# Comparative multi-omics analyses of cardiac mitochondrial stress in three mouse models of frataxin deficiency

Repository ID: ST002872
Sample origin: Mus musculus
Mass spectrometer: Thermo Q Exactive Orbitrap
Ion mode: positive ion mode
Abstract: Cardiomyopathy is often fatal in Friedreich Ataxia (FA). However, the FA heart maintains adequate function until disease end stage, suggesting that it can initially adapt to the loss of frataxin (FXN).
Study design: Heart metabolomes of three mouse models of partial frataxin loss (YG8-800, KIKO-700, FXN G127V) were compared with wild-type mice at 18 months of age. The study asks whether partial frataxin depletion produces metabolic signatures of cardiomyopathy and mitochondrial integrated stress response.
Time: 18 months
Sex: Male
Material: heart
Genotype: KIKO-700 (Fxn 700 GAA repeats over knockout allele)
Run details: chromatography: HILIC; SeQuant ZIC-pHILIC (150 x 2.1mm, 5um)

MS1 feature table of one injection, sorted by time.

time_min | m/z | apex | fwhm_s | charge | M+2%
9.02 | 363.083 | 3.0e4 | 9 | - | -
9.05 | 180.045 | 3.3e5 | 30 | - | -
9.05 | 344.098 | 2.1e5 | 20 | - | -
9.05 | 278.008 | 1.5e5 | 21 | - | -
9.05 | 400.020 | 5.9e4 | 11 | - | -
9.05 | 259.191 | 5.7e4 | 11 | - | -
9.05 | 444.064 | 5.3e4 | 10 | - | -
9.05 | 158.013 | 5.1e4 | 6 | - | -
9.05 | 179.054 | 5.0e4 | 21 | - | -
9.05 | 347.106 | 4.7e4 | 11 | - | -
9.05 | 156.066 | 2.8e4 | 44 | - | -
9.07 | 281.102 | 2.4e5 | 17 | - | -
9.07 | 264.050 | 2.3e5 | 21 | - | -
9.07 | 265.112 | 2.2e5 | 14 | - | -
9.07 | 291.192 | 1.7e5 | 11 | - | -
9.07 | 324.034 | 1.1e5 | 20 | - | -
9.07 | 499.113 | 1.0e5 | 17 | - | -
9.07 | 423.115 | 1.0e5 | 14 | - | -
9.07 | 185.165 | 9.2e4 | 49 | - | -
9.07 | 286.075 | 7.7e4 | 21 | - | -
9.07 | 152.057 | 7.5e4 | 9 | - | -
9.07 | 140.038 | 7.1e4 | 17 | - | -
9.07 | 460.042 | 6.2e4 | 15 | - | -
9.07 | 119.061 | 6.0e4 | 46 | - | -
9.07 | 122.547 | 6.0e4 | 11 | - | -
9.07 | 327.009 | 5.8e4 | 14 | - | -
9.07 | 568.421 | 5.8e4 | 10 | - | -
9.07 | 163.050 | 5.4e4 | 28 | - | -
9.07 | 251.185 | 5.2e4 | 9 | - | -
9.07 | 157.097 | 5.2e4 | 5 | - | -
9.07 | 87.044 | 5.1e4 | 21 | - | -
9.07 | 239.139 | 5.0e4 | 10 | - | -
9.07 | 378.039 | 4.9e4 | 15 | - | -
9.09 | 144.063 | 3.4e5 | 17 | - | -
9.09 | 139.018 | 3.4e5 | 26 | - | -
9.09 | 154.005 | 2.0e5 | 34 | - | -
9.09 | 86.060 | 1.4e5 | 50 | - | -
9.09 | 272.126 | 1.1e5 | 14 | - | -
9.09 | 130.087 | 9.3e4 | 53 | - | -
9.09 | 122.409 | 8.2e4 | 12 | - | -
9.09 | 110.060 | 8.1e4 | 9 | - | -
9.09 | 242.081 | 7.3e4 | 7 | - | -
9.09 | 147.044 | 6.9e4 | 12 | - | -
9.09 | 116.107 | 6.4e4 | 15 | - | -
9.09 | 247.096 | 2.6e4 | 6 | - | -
9.11 | 166.052 | 3.4e5 | 31 | - | -
9.11 | 273.123 | 3.2e5 | 14 | - | -
9.11 | 250.145 | 2.7e5 | 9 | - | -
9.11 | 176.139 | 1.2e5 | 25 | - | -
9.11 | 242.053 | 1.1e5 | 45 | - | -
9.11 | 101.071 | 1.1e5 | 46 | - | -
9.11 | 305.027 | 1.1e5 | 14 | - | -
9.11 | 276.156 | 9.7e4 | 9 | - | -
9.11 | 244.095 | 7.3e4 | 5 | - | -
9.11 | 120.056 | 7.1e4 | 41 | - | -
9.11 | 224.088 | 6.8e4 | 31 | - | -
9.11 | 199.001 | 6.7e4 | 42 | - | -
9.11 | 270.148 | 5.6e4 | 14 | - | -
9.11 | 267.113 | 5.1e4 | 21 | - | -
9.11 | 142.087 | 4.6e4 | 50 | - | -
9.11 | 142.050 | 4.3e4 | 16 | - | -
9.11 | 229.029 | 4.2e4 | 9 | - | -
9.11 | 342.033 | 2.8e4 | 15 | - | -
9.13 | 104.992 | 1.6e5 | 89 | - | -
9.13 | 267.122 | 1.2e5 | 15 | - | -
9.13 | 100.112 | 1.2e5 | 27 | - | -
9.13 | 369.154 | 9.5e4 | 10 | - | -
9.13 | 384.043 | 9.2e4 | 16 | - | -
9.13 | 207.081 | 8.8e4 | 25 | - | -
9.13 | 244.129 | 8.4e4 | 11 | - | -
9.13 | 84.045 | 8.3e4 | 52 | - | -
9.13 | 73.052 | 6.8e4 | 10 | - | -
9.13 | 190.108 | 6.6e4 | 41 | - | -
9.13 | 280.005 | 6.4e4 | 12 | - | -
9.13 | 136.112 | 6.3e4 | 49 | - | -
9.13 | 215.158 | 6.3e4 | 10 | - | -
9.13 | 205.155 | 5.2e4 | 13 | - | -
9.13 | 134.071 | 4.4e4 | 9 | - | -
9.13 | 359.044 | 4.2e4 | 13 | - | -
9.13 | 178.087 | 2.3e4 | 39 | - | -
9.15 | 139.050 | 2.7e5 | 16 | - | -
9.15 | 161.092 | 2.6e5 | 14 | - | -
9.15 | 215.223 | 2.2e5 | 49 | - | -
9.15 | 203.223 | 1.7e5 | 33 | 1 | -
9.15 | 407.102 | 1.4e5 | 10 | - | -
9.15 | 122.097 | 1.2e5 | 10 | - | -
9.15 | 194.085 | 1.2e5 | 15 | - | -
9.15 | 148.078 | 1.0e5 | 18 | - | -
9.15 | 158.165 | 1.0e5 | 42 | - | -
9.15 | 126.066 | 9.6e4 | 55 | - | -
9.15 | 164.067 | 9.6e4 | 24 | - | -
9.15 | 270.049 | 6.9e4 | 11 | - | -
9.15 | 315.159 | 5.5e4 | 7 | - | -
9.15 | 260.124 | 5.3e4 | 10 | - | -
9.15 | 265.069 | 4.9e4 | 9 | - | -
9.15 | 227.223 | 4.9e4 | 25 | - | -
9.15 | 116.144 | 4.5e4 | 52 | - | -
9.15 | 759.222 | 4.4e4 | 18 | - | -
9.15 | 218.103 | 4.2e4 | 40 | - | -
9.15 | 299.990 | 4.1e4 | 19 | - | -
